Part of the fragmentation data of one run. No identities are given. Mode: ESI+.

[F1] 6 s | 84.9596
56.9651 999
84.9597 254
71.9519 130
53.0024 33

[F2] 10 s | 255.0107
56.9651 999
250.0051 371
231.9951 344
55.9348 234
73.9915 94
72.9372 58
213.9222 58
51.0234 54
57.0702 42
55.0546 41

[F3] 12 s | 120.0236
97.0077 999
120.0237 350
56.9652 130
78.9968 37
59.9304 29
57.0624 21

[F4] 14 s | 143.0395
55.9347 999
72.9372 954
56.9426 466
84.9597 409
56.9651 380
90.9478 320
113.9639 306
97.0077 246
57.9351 217
131.9743 171

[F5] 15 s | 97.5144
55.9348 999
72.9372 671
56.9652 456
90.9477 208
56.9426 70
70.9934 34
91.9244 33
53.9394 30

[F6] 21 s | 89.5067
56.9651 999
55.9347 401
72.9371 398
57.9350 86
71.9292 40

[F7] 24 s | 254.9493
56.9651 999
250.0053 390
231.9949 367
55.9347 225
73.9913 101
72.9372 93
84.9597 35
51.0233 33
101.9322 32
236.0736 23

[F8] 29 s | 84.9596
56.9651 999
84.9599 191
71.9520 160
68.9562 23

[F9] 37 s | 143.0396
72.9372 999
55.9347 996
56.9651 501
56.9426 499
84.9597 423
90.9477 387
113.9638 272
97.0076 248
131.9744 195
57.9352 183

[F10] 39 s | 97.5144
55.9348 999
72.9371 729
56.9651 694
90.9478 283
56.9426 77

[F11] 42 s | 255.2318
56.9651 999
250.0056 299
231.9960 255
55.9348 195
57.0702 53
73.9913 51
213.9227 50
72.9372 31
51.0231 27
181.9223 25

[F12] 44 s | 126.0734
56.9651 999
84.9597 766
102.9703 223
71.9519 149
120.9809 105
93.0367 34
55.9347 25
53.9394 25

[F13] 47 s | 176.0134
56.9651 999
55.9347 893
57.0702 668
97.0077 253
72.9372 238
90.9477 140
73.9913 132
53.0025 130
128.9507 125
50.0155 124

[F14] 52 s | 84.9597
56.9651 999
84.9597 179
71.9519 161
53.0026 28
73.9811 22
51.9858 22

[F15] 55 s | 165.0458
56.9652 999
57.0702 636
55.9348 221
53.0025 104
50.0155 89
141.9789 76
58.0737 59
116.9660 54
73.9916 51
86.9048 49

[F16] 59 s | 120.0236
97.0077 999
120.0237 360
56.9651 105
78.9970 67
91.0544 50
65.0387 44
59.9305 38
95.0493 31
53.0026 29
61.9281 25

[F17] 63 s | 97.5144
56.9651 999
55.9347 618
72.9372 450
90.9479 142
56.9425 41

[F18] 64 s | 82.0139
56.9652 999
58.9982 357
77.0086 187
71.0292 77

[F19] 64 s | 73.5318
58.9981 999
59.5213 263
71.0290 226
59.9988 165
68.5266 120
60.9956 117
55.0546 87
53.9978 29
71.5295 28
60.9580 27

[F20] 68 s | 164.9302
62.9820 999
164.9301 942
56.9652 131
57.0702 27

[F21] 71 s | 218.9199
82.9449 999
90.9766 259
80.9478 82

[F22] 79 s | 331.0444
56.9651 999
287.0559 83
71.9521 42
305.0659 40
247.9702 24
254.8010 21
164.2130 20

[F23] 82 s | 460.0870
56.9651 999
331.0449 507
287.0549 152
243.0655 92
305.0656 81
332.0477 56
225.0546 52
71.9519 50
269.0436 45
349.0562 41

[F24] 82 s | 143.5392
56.9651 999
84.9597 810
102.9703 201
56.0498 160
71.9520 107
120.9805 71
84.0443 39
60.0447 36
70.0653 32
58.0655 31

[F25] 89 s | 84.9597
56.9651 999
84.9598 228
71.9519 99
53.0025 32
56.0497 31

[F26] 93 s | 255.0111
56.9651 999
231.9946 297
250.0059 295
51.0233 52
57.0702 49
55.0546 41
53.0390 37
214.0906 37
86.0100 34
116.1203 31

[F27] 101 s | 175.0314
56.9651 999
84.9597 286
119.0016 102
165.0070 86
72.0808 84
102.9703 80
100.9911 65
71.9519 61
120.9810 38
146.9969 33

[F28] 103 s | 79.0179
56.9651 999
63.9980 548
79.0213 512
61.0110 138
62.9902 56
62.0187 27

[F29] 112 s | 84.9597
56.9651 999
84.9596 199
71.9520 159

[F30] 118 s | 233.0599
123.0233 999
97.0077 749
165.0339 433
191.0495 234
56.9651 177
78.9971 125
147.0232 96
139.0181 77
233.0597 66
207.0448 30

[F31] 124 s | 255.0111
56.9651 999
231.9950 366
250.0069 277
55.9347 132
73.9914 62
51.0233 50
57.0704 40
55.0546 38
53.0391 37
95.0497 36

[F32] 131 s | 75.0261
62.9900 999
75.0261 326
56.9650 249
69.2966 143
67.4586 123

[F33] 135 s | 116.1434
93.0367 999
81.0003 286
96.9952 162
57.9352 157
75.0262 134
62.9900 132
70.0652 110
55.9347 79
56.9651 59
74.9376 57

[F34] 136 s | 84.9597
56.9651 999
84.9597 267
71.9520 119
53.0026 33

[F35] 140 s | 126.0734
56.9651 999
84.9597 687
102.9703 215
120.9808 121
71.9519 109
93.0367 79

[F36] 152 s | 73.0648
55.0546 999

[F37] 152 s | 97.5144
56.9651 999
55.9347 819
72.9372 450
90.9477 215
56.9426 40
53.9394 28

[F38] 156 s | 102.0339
56.9651 999
97.0077 258
58.0655 73
84.9596 55
85.0286 27

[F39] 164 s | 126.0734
56.9651 999
84.9597 707
102.9703 196
71.9520 161
120.9808 102
93.0367 73
58.0655 36

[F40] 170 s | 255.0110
56.9651 999
250.0051 322
231.9955 243
55.9348 148
73.9915 64
51.0233 53
91.9230 43
213.9216 42
57.0700 40
53.0393 33

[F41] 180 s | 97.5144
55.9347 999
56.9651 820
72.9372 609
90.9478 204
56.9426 39
85.1110 32

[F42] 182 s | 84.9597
56.9651 999
84.9598 245
71.9520 122
53.0026 45

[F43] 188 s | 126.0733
56.9651 999
84.9597 693
102.9703 220
71.9519 150
120.9808 115
93.0368 78

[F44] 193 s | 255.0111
56.9651 999
250.0057 422
231.9954 322
55.9346 99
51.0233 43
69.0699 39
95.0492 38
73.9916 36
57.0702 31
53.0390 26

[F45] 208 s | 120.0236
97.0076 999
120.0237 357
56.9651 120
91.0543 98
78.9973 61
84.9595 58
62.8938 47

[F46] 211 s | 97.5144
56.9651 999
55.9347 894
72.9372 529
90.9477 265
56.9426 31

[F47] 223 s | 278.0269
56.9651 999
231.9946 402
250.0058 241
236.0711 234
272.9530 62
55.9248 51

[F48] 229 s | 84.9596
56.9651 999
84.9597 201
71.9521 128
54.9812 29
53.0025 28
51.9478 23

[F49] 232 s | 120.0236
97.0077 999
120.0235 433
56.9651 239
65.0388 78
78.9971 41
79.9344 40
63.9277 37
55.0316 33

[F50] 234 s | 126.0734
56.9651 999
84.9597 679
102.9703 206
71.9520 140
93.0367 96
120.9808 94

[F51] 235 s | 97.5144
56.9651 999
55.9347 443
72.9372 416
90.9477 152
50.9636 24
53.9395 23

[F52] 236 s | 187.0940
55.9347 999
56.9651 602
57.0702 326
187.0941 286
72.9371 280
90.9477 228
163.9404 69
73.9915 55
56.9426 54
181.9504 52

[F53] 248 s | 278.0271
56.9651 999
231.9953 487
250.0059 444
236.0717 232
73.9915 59
143.9771 58
255.0121 57
227.2175 55
273.0228 55
92.9779 51

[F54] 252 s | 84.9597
56.9651 999
84.9598 197
71.9520 162
53.0025 55

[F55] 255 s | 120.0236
97.0077 999
120.0238 396
56.9651 137
78.9970 65
50.0156 63
100.9721 58
103.9931 56

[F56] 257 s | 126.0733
56.9651 999
84.9597 724
102.9702 201
71.9519 147
93.0368 139
120.9806 77

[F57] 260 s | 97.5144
56.9651 999
55.9347 425
72.9371 269
90.9477 104

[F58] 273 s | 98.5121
56.9651 999
55.9347 329
72.9372 164
57.9354 69
76.0311 67
52.8969 55

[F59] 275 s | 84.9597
56.9651 999
84.9597 223
71.9521 152

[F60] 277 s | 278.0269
56.9651 999
250.0056 465
231.9949 303
236.0717 185
255.0119 90
55.9348 79
102.9382 50
178.9034 41
247.7396 38
50.9737 32

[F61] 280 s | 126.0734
56.9651 999
84.9597 683
102.9703 180
93.0367 145
71.9520 144
120.9807 92
75.0263 23

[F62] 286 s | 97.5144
56.9651 999
55.9347 363
72.9371 244
90.9476 97

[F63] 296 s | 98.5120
56.9651 999
55.9347 412
72.9373 131
90.9479 95
73.0452 72
76.0447 57
60.0435 55

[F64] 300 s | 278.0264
56.9651 999
250.0060 483
231.9948 377
91.9245 169
236.0714 139
255.0125 108
273.0237 37
204.8540 33
97.9727 31
84.9462 31

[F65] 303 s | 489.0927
421.1052 999
489.0947 197
62.9821 133
422.1069 66
117.0955 39
328.0290 38
250.0732 37
361.6881 31
388.1953 31
57.9156 30

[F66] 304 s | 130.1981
57.0702 999
74.0965 689
53.0026 115
113.0712 52

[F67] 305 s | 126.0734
56.9651 999
84.9597 763
102.9702 224
93.0367 160
71.9519 156
120.9808 104
75.0262 27

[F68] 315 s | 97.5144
56.9651 999
55.9347 270
72.9372 183
90.9476 66

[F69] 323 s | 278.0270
56.9651 999
250.0057 514
231.9951 455
236.0717 170
255.0108 125
273.0222 74
55.9348 51
74.9753 46
73.9913 39
213.9833 37

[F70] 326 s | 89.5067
56.9651 999
55.9348 207
72.9372 148
64.8674 28
60.4161 27
62.2305 25

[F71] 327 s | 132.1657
55.9347 999
72.9372 950
132.1655 366
53.0025 294
86.0963 260
90.9474 233
58.0735 213
97.0073 194
118.9001 168
57.9347 144

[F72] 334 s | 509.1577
509.1581 999
62.9819 164
77.9688 30
118.9715 29
61.9740 24
347.8631 21
164.1613 20
370.7702 19

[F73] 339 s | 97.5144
56.9651 999
55.9347 186
72.9372 156
90.9476 75

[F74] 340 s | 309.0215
56.9651 999
199.0277 904
281.0003 631
262.9901 412
217.0385 251
181.0176 135
286.0051 112
184.0048 95
304.0159 94
201.0433 72

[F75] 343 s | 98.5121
56.9652 999
55.9348 280
72.9372 118
65.9512 67

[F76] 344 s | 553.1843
553.1845 999
62.9820 198
118.9715 180
286.8339 55
175.1507 52
469.4108 51
464.3861 50
210.9449 48
243.1515 47

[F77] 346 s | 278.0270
56.9651 999
250.0058 473
231.9952 468
236.0716 183
255.0109 108
55.9347 56
273.0212 49
73.9914 43
74.9756 38
213.9834 36

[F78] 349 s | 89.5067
56.9651 999
55.9348 239
72.9372 150

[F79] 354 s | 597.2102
597.2106 999
118.9717 307
62.9820 210
61.9741 104
77.9688 104
103.9844 101
191.0290 88
207.0242 80
162.9975 76
91.9241 72

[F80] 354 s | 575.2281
575.2281 999
62.9820 116
103.0391 68
252.0899 33
102.1185 30
77.9689 28
167.0048 27
58.9554 27

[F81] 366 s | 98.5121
56.9652 999
55.9347 324
72.9373 108
90.9474 70
84.9807 58

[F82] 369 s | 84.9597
56.9651 999
71.9520 160
84.9598 144

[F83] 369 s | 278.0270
56.9651 999
250.0058 457
231.9952 435
236.0715 151
255.0111 104
273.0212 60
74.9755 47
73.9913 45
55.9347 45
251.0086 36

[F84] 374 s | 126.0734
56.9651 999
84.9597 754
93.0367 318
102.9703 239
71.9520 145
120.9807 94
75.0261 54
79.0210 32

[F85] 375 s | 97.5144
56.9651 999
55.9347 259
72.9371 163
90.9477 78

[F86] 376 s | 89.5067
56.9651 999
55.9347 285
72.9372 141
62.1203 24
52.3121 21

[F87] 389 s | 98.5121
56.9651 999
55.9347 242
72.9371 119
91.9249 65
68.0193 56
90.9474 54
84.0549 48

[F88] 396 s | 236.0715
56.9651 999
55.9347 125
231.9941 109
236.0718 85
73.9915 82
81.0698 47
72.9368 45
73.8954 42

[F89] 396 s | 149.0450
93.0366 999
91.0575 879
79.0211 584
81.0002 513
149.0446 407
62.9899 300
96.9952 250
95.0158 249
75.0262 192
61.0107 175

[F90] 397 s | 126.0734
56.9651 999
84.9597 741
93.0367 412
102.9703 214
71.9520 139
120.9810 90
75.0261 63
79.0211 46
126.0733 33

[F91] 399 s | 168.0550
56.9652 999
84.9597 623
57.0702 278
102.9703 203
93.0367 113
91.0575 106
149.0452 105
151.0242 59
168.0549 56
107.0157 50

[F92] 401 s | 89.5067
56.9651 999
55.9347 401
72.9371 223
60.0305 53

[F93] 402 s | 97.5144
56.9651 999
55.9348 196
72.9372 140
90.9478 24

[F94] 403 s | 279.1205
56.9651 999
279.1207 479
231.9961 379
250.0060 302
232.9993 56
91.9237 30

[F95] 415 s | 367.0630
56.9651 999
339.0412 128
201.0070 123
264.9689 81
321.0327 75
362.0584 70
182.9961 54
261.0473 54

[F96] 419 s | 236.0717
56.9652 999
55.9348 103
236.0712 92
213.9225 76
136.8829 75
211.0370 74
72.9368 60

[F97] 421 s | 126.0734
56.9651 999
84.9597 716
102.9703 219
71.9520 121
93.0367 92
120.9810 89

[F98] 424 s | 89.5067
56.9651 999
55.9347 364
72.9371 178
57.9352 33

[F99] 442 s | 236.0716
56.9651 999
231.9949 327
55.9348 111
179.9935 61
73.9913 58
84.8829 40

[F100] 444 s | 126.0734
56.9651 999
84.9597 687
102.9703 217
71.9519 139
120.9810 113
93.0367 64

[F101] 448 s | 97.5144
56.9651 999
55.9347 168
72.9372 124
90.9477 23

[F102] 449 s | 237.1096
56.9651 999
231.9952 274
55.9346 197
73.9913 84
111.8850 51
111.9636 47
83.0855 45
52.9498 43
57.0458 38

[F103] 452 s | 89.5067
56.9651 999
55.9347 455
72.9371 324
78.3325 44
83.2719 39
77.1519 38

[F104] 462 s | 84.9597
56.9651 999
71.9520 229
84.9599 138
53.0027 46
65.9830 37
82.9176 35

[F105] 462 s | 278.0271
56.9651 999
250.0059 378
231.9953 333
236.0718 80
255.0114 48
55.9347 32
73.9914 31
251.0096 28
177.1376 24
80.9479 23

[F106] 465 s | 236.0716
56.9651 999
231.9954 278
91.9244 167
73.9914 98
236.0726 75
55.9348 51
227.2857 42
58.9350 41
92.9851 39
65.9512 36

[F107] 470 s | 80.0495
56.9651 999
53.0025 338
80.0494 258
53.9977 69
71.9196 63
53.0390 56

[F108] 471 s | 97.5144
56.9651 999
55.9348 132
72.9372 120
90.9477 59

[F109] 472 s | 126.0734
56.9651 999
84.9597 659
102.9703 241
71.9520 130
120.9809 107
93.0367 30

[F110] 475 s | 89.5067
56.9651 999
55.9347 430
72.9372 244
69.9093 26
63.0932 26

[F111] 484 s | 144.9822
62.9293 999
121.9662 478
56.9651 327
84.9596 188
97.0076 159
122.0196 141
88.0756 49
102.9702 35
60.0447 28
57.0704 26

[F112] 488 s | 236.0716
56.9651 999
231.9951 305
55.9346 162
213.9224 79
73.9915 64
236.0707 53
162.1881 46
227.2363 43
74.9795 39
65.9650 34

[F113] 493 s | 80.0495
56.9651 999
53.0026 245
80.0495 111
56.0237 45
75.0484 41
54.0368 39

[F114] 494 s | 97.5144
56.9651 999
55.9347 160
72.9371 113
90.9478 55

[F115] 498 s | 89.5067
56.9651 999
55.9348 460
72.9375 297
57.9351 46
72.9409 42
73.0787 33
64.8941 31

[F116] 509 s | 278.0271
56.9651 999
250.0058 503
231.9952 394
255.0115 84
236.0721 84
73.9914 47
273.0225 35
232.9972 29
149.0221 28
251.0079 26

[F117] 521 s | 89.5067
56.9651 999
55.9348 439
72.9373 340
57.9352 66

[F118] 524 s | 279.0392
56.9651 999
250.0058 396
231.9949 387
279.0412 325
255.0109 68
65.0177 38
64.9945 35
61.9905 34
102.0002 34
69.0006 34

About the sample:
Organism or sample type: Homo sapiens
Acquired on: Q Exactive
Study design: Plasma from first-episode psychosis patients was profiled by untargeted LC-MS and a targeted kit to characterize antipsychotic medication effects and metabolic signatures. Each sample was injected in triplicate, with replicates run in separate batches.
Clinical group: first episode psychosis
Material: plasma
Data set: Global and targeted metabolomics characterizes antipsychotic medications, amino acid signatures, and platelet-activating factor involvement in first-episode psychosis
